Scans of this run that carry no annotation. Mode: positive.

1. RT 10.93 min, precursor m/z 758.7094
mz,intensity
105.0704,2
184.0708,3
281.0475,1
355.2926,3
384.3230,8
384.3415,5
386.3424,15
395.3538,2
401.3477,8
403.3560,2
414.3720,16
416.0426,1
429.0844,2
431.4031,6
588.4919,3
685.3804,5
685.4363,100
686.4304,1
695.6017,3
695.6451,58
713.6547,22
723.6154,1

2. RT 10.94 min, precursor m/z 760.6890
mz,intensity
105.0657,2
314.2537,1
355.3044,5
384.3270,39
395.3618,5
401.3471,19
401.3614,10
402.3611,4
414.3564,2
432.4146,3
663.4730,2
665.6001,100
666.5989,3
683.6046,18
683.6410,2
697.6588,13
701.6177,53
702.6277,2
707.5665,3
715.6509,2
715.6992,2
760.6903,19

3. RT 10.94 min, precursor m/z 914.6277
mz,intensity
73.0301,1
151.0969,1
207.1604,6
235.1543,14
252.1804,17
384.3270,1
495.2589,2
495.2755,3
551.3311,12
607.3960,26
663.4520,100
664.4510,2
680.4609,2
680.4959,5
685.4371,2
686.4377,1
854.6599,3
914.6242,3

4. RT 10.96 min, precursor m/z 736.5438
mz,intensity
74.0977,14
439.2165,1
495.2596,5
496.2735,1
538.5043,2
551.3007,1
551.3290,3
552.3255,1
556.5006,1
581.5074,4
663.4550,5
665.5787,1
723.5970,100
723.6704,1
724.6208,2

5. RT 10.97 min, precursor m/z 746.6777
mz,intensity
105.0694,2
131.0870,2
187.1452,1
285.2345,1
353.2858,1
355.2943,7
367.2928,1
384.3256,47
401.3533,36
549.4843,3
665.5919,100
666.5985,2
669.6127,2
683.6035,19
687.6147,2
693.6314,1
701.6135,41
702.6138,1
729.6467,2
746.6871,2

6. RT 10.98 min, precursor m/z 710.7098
mz,intensity
100.1116,4
337.2802,4
364.3814,7
381.3848,22
381.4231,3
383.3958,12
423.3550,8
552.3282,12
609.3932,10
609.4281,5
629.6245,5
647.6365,100
664.4462,5
665.4496,9
665.4723,14
665.6136,4
665.6538,49
674.6135,7
674.6490,13
674.6667,3
674.6869,3
692.6805,10

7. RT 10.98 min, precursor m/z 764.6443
mz,intensity
58.0667,2
100.1131,3
101.1184,8
102.1288,94
236.1420,1
364.3518,3
381.3834,9
439.2181,1
497.2716,6
500.3994,2
647.6536,28
663.4541,7
665.6318,12
665.6838,9
729.6476,2
746.5429,2
747.5033,8
764.6387,100

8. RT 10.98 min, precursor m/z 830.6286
mz,intensity
145.1037,4
169.0807,4
356.3539,6
500.3884,4
650.5724,47
668.5797,100
701.6373,8
764.5546,16
764.6308,20

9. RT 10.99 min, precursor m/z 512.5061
mz,intensity
57.0749,1
77.0389,3
83.0851,1
95.0844,5
101.0610,3
105.0696,3
133.0686,2
181.0887,4
228.2373,10
238.2481,5
254.2843,3
256.2545,3
256.2657,11
266.2928,8
274.2774,5
284.3026,21
302.3155,2
476.4754,20
494.4876,100
494.5367,8

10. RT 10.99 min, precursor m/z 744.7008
mz,intensity
80.0514,3
117.1438,3
364.3494,10
364.3709,3
381.3806,30
384.3245,28
386.3439,32
401.3515,10
403.3694,13
440.2068,3
496.2823,4
552.3317,4
589.5233,3
645.6255,12
645.6448,7
667.6160,100
681.5649,3
685.5983,6
685.6243,29
699.6234,4
709.5913,5
744.6969,9

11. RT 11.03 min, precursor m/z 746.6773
mz,intensity
105.0699,2
211.2032,3
285.2430,29
339.2882,27
355.2998,2
367.2996,2
384.3262,42
385.3214,4
401.3540,36
549.4869,50
550.4846,2
567.5057,4
665.5966,100
666.6205,2
669.6179,3
683.6047,21
693.6356,2
701.6167,45
702.6077,2
723.6019,40
724.5829,2
746.6754,8

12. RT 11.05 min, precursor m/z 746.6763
mz,intensity
131.0847,1
211.2062,1
285.2426,16
311.2606,1
337.2941,1
339.2915,17
355.3021,4
384.3276,35
401.3535,33
402.3663,1
549.4880,24
665.5960,100
669.6250,2
683.6118,18
693.6124,1
701.6211,43
702.6281,2
746.6833,4

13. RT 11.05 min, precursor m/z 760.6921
mz,intensity
131.0877,2
184.0712,3
229.1906,1
314.2405,1
339.2893,1
355.3000,3
355.3168,1
367.2944,3
384.3280,41
386.3394,1
401.3554,32
549.4843,3
549.5023,1
663.4985,2
665.5977,100
666.5953,2
683.6099,23
697.6630,2
701.6163,50
702.6440,2
760.6962,10

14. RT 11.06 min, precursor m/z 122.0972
mz,intensity
41.0426,2
42.0373,1
50.0200,1
51.0254,3
53.0409,5
65.0404,4
66.0486,2
67.0418,1
77.0402,30
78.0343,3
79.0556,38
80.0519,4
80.0632,1
81.0714,5
91.0549,1
92.0503,4
94.0656,3
104.0516,2
106.0660,28
107.0737,20
120.0816,6
122.0972,100

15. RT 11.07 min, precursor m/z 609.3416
mz,intensity
69.0725,1
73.0506,2
121.1021,1
147.0636,1
149.1300,1
221.0862,3
266.9952,2
267.0134,1
281.0547,4
311.2552,3
337.2726,1
338.2805,2
355.0695,10
355.0896,1
574.4928,13
574.5190,1
591.5116,1
592.5088,8
609.3406,100

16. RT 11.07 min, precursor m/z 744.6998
mz,intensity
105.0716,2
384.3307,16
386.3425,27
401.3540,12
401.3758,3
403.3691,16
564.5367,6
582.5724,3
589.5300,4
663.5887,2
667.6163,100
668.6075,3
685.6206,36
695.6670,2
699.5916,3
726.6112,3
727.6548,2
739.5596,3
739.5872,2
739.6104,2
739.6436,2
744.7046,26

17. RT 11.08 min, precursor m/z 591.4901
mz,intensity
94.0659,3
97.0978,2
136.1089,2
173.0807,3
178.1611,2
297.1943,4
297.2039,2
304.2625,56
307.3083,2
310.3041,5
339.2421,7
345.2113,4
346.3068,66
370.3489,4
381.2868,5
381.2968,5
388.3573,100
448.2636,2
549.4485,3
574.2861,10
574.4153,3
591.4839,89

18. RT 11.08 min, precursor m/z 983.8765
mz,intensity
355.3019,1
367.3065,1
384.3250,16
386.3432,5
401.3501,19
414.3666,1
665.5979,81
666.6042,1
683.6058,11
683.6384,2
947.8562,6
947.8965,1
965.8154,1
965.8686,19
983.8718,100

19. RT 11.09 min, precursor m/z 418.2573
mz,intensity
46.0681,55
55.0583,4
80.0495,2
83.0487,10
101.0598,20
111.0453,54
129.0585,53
135.0801,7
183.0989,26
183.1104,5
201.1108,96
311.1364,7
311.1471,21
329.1580,18
383.3765,16
401.2217,100
401.3778,4
418.2535,76

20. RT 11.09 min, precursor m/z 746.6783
mz,intensity
105.0712,1
285.2433,4
339.2924,4
355.2985,3
367.3109,1
384.3264,38
387.3586,1
401.3537,37
549.4764,5
549.4964,2
665.5976,100
666.6044,3
669.6385,1
683.6046,19
683.6434,2
687.6336,2
693.6232,3
701.6188,46
701.6718,2
702.6282,1
711.6298,2
746.6705,7

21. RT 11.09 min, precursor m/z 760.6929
mz,intensity
105.0723,1
131.0852,2
184.0723,2
311.2603,2
355.2999,4
367.3018,3
384.3247,42
401.3518,31
563.5049,2
665.5960,100
666.5900,3
666.6080,2
667.5905,1
683.6089,20
684.6093,1
697.5773,3
701.6198,53
746.5861,2
746.6730,1
760.6880,15

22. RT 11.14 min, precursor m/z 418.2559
mz,intensity
46.0681,62
55.0578,11
80.0515,4
83.0510,5
101.0621,22
111.0428,39
121.0632,4
129.0563,57
183.1043,28
191.1058,3
201.1110,100
329.1594,52
383.2008,16
401.2155,96

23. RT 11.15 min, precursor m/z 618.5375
mz,intensity
291.2384,100

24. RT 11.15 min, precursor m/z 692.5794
mz,intensity
152.0543,4
152.0596,2
674.5787,6
692.5778,100

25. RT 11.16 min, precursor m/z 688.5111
mz,intensity
131.0810,3
136.0601,15
136.0689,9
164.0924,45
267.9991,9
384.3189,23
385.3288,4
385.3441,8
387.3504,40
388.3441,11
388.3630,6
403.3570,6
404.3689,17
603.5235,14
625.5350,4
652.5645,62
662.5037,17
670.5833,11
670.6238,65
671.6059,4
671.6303,21
688.5029,100

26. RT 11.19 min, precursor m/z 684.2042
mz,intensity
73.0484,8
147.0658,8
207.0326,14
221.0845,22
223.0627,2
266.9991,11
281.0523,13
295.1026,3
324.9861,4
341.0180,75
355.0707,39
359.0288,1
400.9838,10
401.3500,1
415.0379,2
429.0894,79
445.1154,2
475.0029,3
489.0573,3
648.6389,2
666.5993,6
684.2012,100

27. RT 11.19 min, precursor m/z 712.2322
mz,intensity
46.0676,13
147.0678,16
221.0825,18
250.9725,9
267.0020,13
324.9935,13
341.0128,37
341.0316,12
355.0678,9
381.3782,22
569.4537,22
645.6202,21
648.6555,11
649.6225,16
649.6468,22
663.6446,11
676.6778,13
677.5696,19
694.5853,13
694.6086,9
694.6495,28
712.2297,100

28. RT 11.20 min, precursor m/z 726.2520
mz,intensity
100.1130,3
236.1538,2
262.2529,1
364.3551,7
381.3828,25
474.3794,1
488.3965,2
546.5264,1
627.6216,3
645.6266,100
648.6586,2
649.6465,3
663.6392,26
666.6639,1
667.6354,2
667.6628,2
681.6489,81
685.4277,2
708.5937,1
709.5731,1
709.6168,2
726.2458,3

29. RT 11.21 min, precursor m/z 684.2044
mz,intensity
73.0484,7
147.0656,7
207.0327,11
221.0851,16
223.0625,2
267.0002,9
281.0524,14
295.1034,4
324.9893,4
341.0196,65
355.0705,36
371.1024,2
384.3266,3
400.9833,8
401.3547,1
429.0889,70
445.1266,2
474.9976,2
489.0572,3
648.6203,1
666.5923,5
684.2027,100

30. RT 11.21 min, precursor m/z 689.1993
mz,intensity
73.0478,27
147.0652,24
207.0350,40
208.0332,20
221.0880,36
267.0014,30
267.0253,23
281.0523,22
324.9861,31
341.0181,100
342.0178,26
343.0257,28
344.0160,50
355.0701,17
358.0577,51
359.0405,38
400.9929,30
432.0901,48
433.0799,38
434.0888,29
569.4523,19
671.6258,21

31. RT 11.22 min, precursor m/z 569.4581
mz,intensity
195.0367,22
264.2640,78
266.2780,9
267.2816,9
279.2741,18
279.2877,18
551.5124,100
551.5370,38

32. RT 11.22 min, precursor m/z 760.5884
mz,intensity
184.0732,7
299.2560,2
355.2943,2
367.3002,1
384.3254,32
401.3516,29
563.4988,2
665.5959,100
683.6095,21
701.6170,52
760.5809,16

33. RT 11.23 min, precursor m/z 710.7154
mz,intensity
100.1141,4
117.1373,2
364.3639,7
366.3718,8
381.3830,16
383.3963,33
423.3866,1
619.6332,18
647.6439,100
665.6536,76
665.7214,4
674.6605,6
692.5330,8
692.6036,11
692.6612,11

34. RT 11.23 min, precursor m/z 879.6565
mz,intensity
134.9805,7
195.0351,100
311.2539,3
366.3798,11
381.3849,28
383.3823,41
647.6246,34
667.6434,5
710.5928,5
879.6624,34

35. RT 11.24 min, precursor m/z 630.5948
mz,intensity
71.0456,1
89.0619,3
105.0705,10
109.0987,2
145.1032,2
177.1121,3
177.1186,6
232.1646,4
243.2283,4
330.2632,6
339.2887,5
358.3120,90
358.3320,10
375.3346,89
386.3411,3
397.3540,7
423.3823,7
606.5493,6
613.4406,13
613.5605,100
614.5491,9

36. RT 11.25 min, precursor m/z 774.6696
mz,intensity
74.0981,37
184.0710,11
384.3260,39
401.3503,28
403.3695,8
534.4118,11
665.5622,12
665.5938,100
666.5964,7
667.5778,11
667.6046,22
683.6125,33
683.6392,26
685.6297,7
687.6097,7
693.6090,55
697.6536,22
701.6182,82
711.6848,7
729.6317,13
729.6611,8
757.6743,6

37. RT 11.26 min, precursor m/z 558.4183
mz,intensity
71.0873,23
89.0638,59
133.0855,27
239.2422,89
259.2173,7
299.2539,24
523.4734,100
540.5063,53
541.3856,53
541.4055,96

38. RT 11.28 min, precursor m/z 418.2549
mz,intensity
46.0691,54
55.0569,11
101.0612,24
105.0725,8
111.0445,32
129.0545,42
129.0638,8
133.0643,5
135.0806,2
183.0983,27
201.1116,76
213.0967,2
255.1578,13
311.1453,7
329.1704,32
401.2162,100
418.2610,23

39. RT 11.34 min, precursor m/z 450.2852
mz,intensity
60.0826,5
91.0532,8
105.0698,8
107.0492,20
117.0873,6
119.0820,8
121.0672,13
133.0650,100
135.0782,12
145.0643,8
147.0793,45
163.0805,4
165.0898,10
173.0795,6
181.0856,42
223.1323,13
324.2317,5
373.1681,7
373.1940,5
391.2019,17
415.3426,6
433.2694,12

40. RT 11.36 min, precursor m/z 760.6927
mz,intensity
117.0717,1
349.2910,1
355.2982,5
367.3056,1
384.3274,28
401.3529,36
663.5104,1
665.5985,100
666.5931,3
667.5770,2
683.6077,24
701.6186,49
702.6265,3
707.6098,27

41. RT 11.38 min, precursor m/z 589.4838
mz,intensity
80.0528,15
95.0879,12
111.0504,18
129.0546,9
173.0734,16
201.1054,18
308.2922,77
510.3561,9
571.5087,10
573.2642,20
573.3008,100
578.4907,20

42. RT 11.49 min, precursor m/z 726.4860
mz,intensity
100.1135,4
117.1382,1
358.3255,2
364.3585,12
381.3826,21
384.3176,2
641.5099,26
641.5402,5
645.6263,95
645.6985,2
663.6103,5
663.6505,24
681.6483,100
691.5552,3
726.4760,2
726.4863,5

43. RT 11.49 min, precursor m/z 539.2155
mz,intensity
148.0639,6
222.0891,16
281.0515,61
282.0507,100
282.2924,26
283.0464,18
283.2686,13
283.2841,35
284.0405,52
343.0333,19
506.0830,35
522.1279,48

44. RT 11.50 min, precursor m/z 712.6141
mz,intensity
83.0859,5
95.0811,5
337.2730,43
339.2860,19
339.2931,24
384.3265,5
386.3403,46
414.3629,11
492.4189,23
645.6251,73
649.6431,100
667.6849,84
677.6231,14
681.6533,34
712.6200,91

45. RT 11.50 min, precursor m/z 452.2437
mz,intensity
46.0735,9
80.0494,100
107.0480,11
133.0662,20
165.0863,4
417.2128,21

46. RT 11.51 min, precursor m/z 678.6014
mz,intensity
89.0594,5
95.0825,1
105.0692,6
121.1002,2
133.0818,2
151.0608,100
152.0635,31
358.2963,6
358.3163,1
463.3653,3
463.3849,13

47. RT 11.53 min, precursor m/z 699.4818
mz,intensity
80.9498,4
155.0872,4
355.3030,4
382.3088,18
384.3251,23
399.3365,18
400.3553,7
401.3535,17
417.3820,4
425.3210,5
452.4381,4
452.4560,5
470.4518,6
620.5098,4
620.5330,7
641.5001,7
641.5188,10
645.5784,8
663.5822,100
663.6473,5
681.6106,84
682.5198,6

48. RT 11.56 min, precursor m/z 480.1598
mz,intensity
80.0485,2
107.0513,11
133.0684,10
145.0652,8
181.0875,3
223.0653,41
255.1541,4
266.9921,7
281.0498,7
297.2018,8
355.0761,4
395.1677,13
395.1868,100
395.2141,9

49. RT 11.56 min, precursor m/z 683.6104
mz,intensity
100.1120,4
267.0058,4
341.0182,15
355.0697,13
355.2917,6
365.3698,3
366.3639,3
381.3981,4
382.3853,24
383.3954,18
384.3282,30
401.3529,16
429.0952,14
513.4399,4
620.5884,3
620.6207,9
646.6357,5
647.6395,100
665.5884,52
665.6166,23
665.6685,15
683.6057,10

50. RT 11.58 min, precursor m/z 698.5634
mz,intensity
80.0518,3
100.1115,2
147.1160,1
297.1874,4
332.2976,19
339.2510,5
374.3365,18
381.2816,3
381.3091,3
381.4016,4
401.3565,4
416.3886,33
416.4121,5
577.4752,2
619.5181,100
644.6324,3
662.6077,10
662.6270,4
680.5974,9
680.6120,11
680.6260,6

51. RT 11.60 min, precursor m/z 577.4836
mz,intensity
79.0556,1
577.4897,100

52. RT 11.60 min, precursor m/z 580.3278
mz,intensity
46.0688,6
69.0679,2
163.0747,2
175.1464,2
256.2641,11
281.0485,1
292.2973,1
306.3185,14
322.3137,4
324.3244,12
338.3492,5
544.5549,4
562.5498,100
563.4504,1
563.4823,3

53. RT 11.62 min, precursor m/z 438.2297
mz,intensity
60.0812,2
65.0410,8
79.0575,9
91.0545,47
105.0671,8
107.0473,50
117.0685,5
119.0507,17
121.0625,28
133.0661,79
147.0833,18
163.0762,61
181.0867,10
197.1000,18
223.1040,23
353.1403,100

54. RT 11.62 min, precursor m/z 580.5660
mz,intensity
83.0874,2
105.0707,1
133.0808,2
256.2638,8
306.3193,8
310.3061,3
324.3236,23
342.3306,8
562.5492,100
580.5688,32

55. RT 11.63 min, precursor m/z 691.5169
mz,intensity
110.0346,7
151.0623,100
618.5450,9
691.5171,62

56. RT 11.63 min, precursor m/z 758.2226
mz,intensity
73.0485,3
147.0658,9
207.0335,4
221.0844,16
265.0255,1
267.0016,5
281.0516,59
295.1044,3
299.0663,2
324.9879,2
326.9653,8
341.0197,28
355.0735,15
359.0186,2
369.1302,2
384.3279,1
400.9916,1
415.0371,13
429.0877,21
475.0014,2
503.1078,31
758.2190,100

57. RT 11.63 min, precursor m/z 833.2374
mz,intensity
73.0489,7
147.0635,12
149.0420,6
207.0277,4
207.0403,12
281.0567,100
324.9855,3
326.9627,18
341.0194,70
355.0639,6
355.0728,24
359.0338,9
401.3482,7
415.0418,20
415.0597,20
748.6138,9
758.2117,21
833.2336,34

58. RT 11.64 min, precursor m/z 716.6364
mz,intensity
355.3034,21
358.2948,36
375.3508,25
384.3252,43
386.3330,26
400.3657,18
401.3521,38
403.3649,32
631.5408,50
639.5823,100
657.5851,56
657.6093,15
663.5793,26
667.6131,49
667.6393,15
680.5546,15
680.6055,38
681.5654,19
681.5862,29
681.6121,46
685.6108,38
699.6104,35

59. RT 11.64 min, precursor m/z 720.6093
mz,intensity
355.3087,3
357.3083,2
358.3209,2
384.3186,3
384.3386,3
385.3220,3
385.3390,9
386.3319,14
401.3486,5
402.3567,19
403.3629,10
665.5887,7
667.6050,100
667.6803,2
684.5923,2
684.6259,2
685.6069,9
685.6329,10
703.5926,3
703.6302,35
703.6744,4
720.6132,73

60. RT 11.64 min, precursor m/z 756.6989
mz,intensity
72.0857,3
356.3011,6
384.3298,36
385.3398,75
386.3400,6
386.3580,12
409.3731,12
456.4179,20
457.4233,33
457.4323,20
639.5730,35
647.6484,31
683.6433,24
711.6489,25
720.6286,25
738.6985,100
739.6153,25

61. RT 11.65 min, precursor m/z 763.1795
mz,intensity
223.0777,4
281.0515,6
282.0526,8
283.0553,10
284.0490,7
342.0301,3
344.0070,3
345.0168,4
385.3398,3
402.3585,4
431.0751,3
432.0872,8
506.1035,6
566.5173,6
667.5917,11
667.6151,4
668.6342,6
703.6633,4
704.6240,10
718.6261,3
746.3625,9
763.1780,100

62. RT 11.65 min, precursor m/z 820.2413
mz,intensity
80.0509,100
136.1172,17
201.1033,5
667.5836,38

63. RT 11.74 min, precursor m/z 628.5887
mz,intensity
60.0449,2
95.0896,1
117.0915,2
123.1177,2
268.2951,2
268.3090,7
280.2985,18
298.3087,26
316.3130,1
330.2962,4
574.5819,2
592.5566,8
592.5784,19
610.5698,100
628.5944,94

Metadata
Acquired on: TripleTOF 5600
Study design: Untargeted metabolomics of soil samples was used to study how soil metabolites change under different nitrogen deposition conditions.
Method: positive mode, TripleTOF 5600
Run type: pooled QC
Data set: Nitrogen deposition soil samples
Keywords: untargeted soil metabolomics
